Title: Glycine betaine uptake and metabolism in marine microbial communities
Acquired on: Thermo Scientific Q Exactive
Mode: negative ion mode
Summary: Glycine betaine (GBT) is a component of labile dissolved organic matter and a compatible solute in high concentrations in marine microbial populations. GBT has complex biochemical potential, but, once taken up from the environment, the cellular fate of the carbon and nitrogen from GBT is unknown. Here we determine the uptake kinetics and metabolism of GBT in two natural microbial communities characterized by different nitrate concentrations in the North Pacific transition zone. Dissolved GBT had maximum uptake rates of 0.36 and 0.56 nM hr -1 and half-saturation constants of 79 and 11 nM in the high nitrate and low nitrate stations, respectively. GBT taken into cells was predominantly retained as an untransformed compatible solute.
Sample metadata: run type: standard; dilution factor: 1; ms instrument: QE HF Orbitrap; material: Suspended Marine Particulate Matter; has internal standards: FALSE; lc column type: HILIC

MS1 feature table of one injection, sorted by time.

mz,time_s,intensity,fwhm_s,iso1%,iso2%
171.138,1270,2.1e5,7,-,-
61.007,1270,1.5e5,10,-,-
215.074,1270,1.1e5,14,-,-
345.888,1271,1.3e5,4,-,-
190.073,1273,2.7e5,18,-,-
108.039,1273,1.6e5,9,-,-
210.078,1273,1.6e5,16,-,-
112.039,1273,1.4e5,16,-,-
61.002,1274,4.3e5,8,-,-
76.003,1274,2.5e5,7,-,-
94.029,1274,2.4e5,7,-,-
135.055,1274,2.3e5,20,-,-
120.019,1274,2.1e5,6,-,-
228.089,1274,1.4e5,6,-,-
60.978,1276,2.8e5,11,-,-
201.078,1276,2.0e5,30,-,-
515.832,1277,1.9e5,4,-,-
123.901,1277,1.6e5,6,-,-
101.034,1277,1.1e5,10,-,-
171.138,1278,1.4e5,5,-,-
156.942,1279,4.7e5,12,-,-
161.046,1279,3.1e5,3,-,-
172.062,1279,2.6e5,38,-,-
178.975,1279,1.8e5,11,-,-
134.985,1280,6.0e5,13,-,-
222.915,1281,3.8e5,14,-,-
262.908,1281,2.6e5,14,-,-
63.999,1281,1.9e5,8,-,-
160.964,1281,1.8e5,12,-,-
292.909,1281,1.7e5,9,-,-
378.874,1282,2.5e5,11,-,-
394.851,1282,2.4e5,8,-,-
332.901,1283,6.2e5,12,-,-
286.923,1283,4.4e5,14,-,-
352.894,1284,6.4e5,12,-,-
250.921,1284,5.7e5,11,-,-
160.051,1284,3.2e5,17,-,-
333.899,1284,3.1e5,9,-,-
182.955,1284,2.5e5,14,-,-
72.008,1284,2.2e5,45,-,-
90.009,1284,3.2e5,4,-,-
376.907,1284,3.0e5,9,-,-
524.831,1284,2.6e5,10,-,-
129.055,1284,2.2e5,18,-,-
485.838,1284,2.2e5,8,-,-
158.007,1284,2.1e5,20,-,-
213.073,1284,2.0e5,19,-,-
273.926,1284,1.8e5,7,-,-
389.872,1285,6.8e5,8,-,-
418.866,1285,6.3e5,13,-,-
123.970,1285,4.5e5,12,-,-
311.892,1285,3.5e5,6,-,-
105.935,1285,3.3e5,15,-,-
364.874,1285,2.5e5,4,-,-
60.870,1286,6.7e5,13,-,-
84.990,1286,5.2e5,9,-,-
283.907,1286,4.9e5,12,-,-
291.895,1286,3.4e5,7,-,-
164.977,1286,3.3e5,11,-,-
412.886,1286,2.8e5,12,-,-
60.947,1286,2.8e5,18,-,-
248.927,1286,2.2e5,14,-,-
495.837,1287,5.4e5,9,-,-
478.858,1287,4.1e5,7,-,-
432.856,1287,3.2e5,6,-,-
452.853,1287,2.9e5,9,-,-
505.834,1287,2.9e5,6,-,-
81.014,1287,2.4e5,14,-,-
145.978,1287,2.2e5,12,-,-
304.902,1287,1.9e5,7,-,-
376.882,1287,1.8e5,10,-,-
398.873,1287,1.5e5,6,-,-
560.316,1288,4.9e5,4,-,-
438.866,1288,4.9e5,11,-,-
270.943,1288,4.3e5,8,-,-
548.819,1288,4.1e5,6,-,-
124.971,1288,3.1e5,14,-,-
304.404,1288,2.7e5,9,-,-
225.968,1288,2.6e5,5,-,-
313.903,1288,2.0e5,11,-,-
707.769,1289,5.1e5,4,-,-
468.856,1289,4.3e5,4,-,-
462.869,1289,4.0e5,7,-,-
877.708,1289,3.9e5,4,-,-
643.796,1289,3.8e5,6,-,-
386.881,1289,3.4e5,8,-,-
633.296,1289,3.4e5,4,61,-
185.975,1289,3.2e5,10,-,-
416.900,1289,2.9e5,5,-,-
168.972,1289,2.9e5,4,-,-
346.889,1289,2.8e5,8,-,-
230.947,1289,2.7e5,4,-,-
652.817,1289,2.5e5,5,-,-
454.352,1289,2.3e5,5,-,-
409.867,1290,6.4e5,11,-,-
791.741,1290,6.3e5,4,-,-
115.075,1290,3.9e5,42,-,-
315.402,1290,3.1e5,5,-,-
82.974,1290,2.2e5,8,-,-
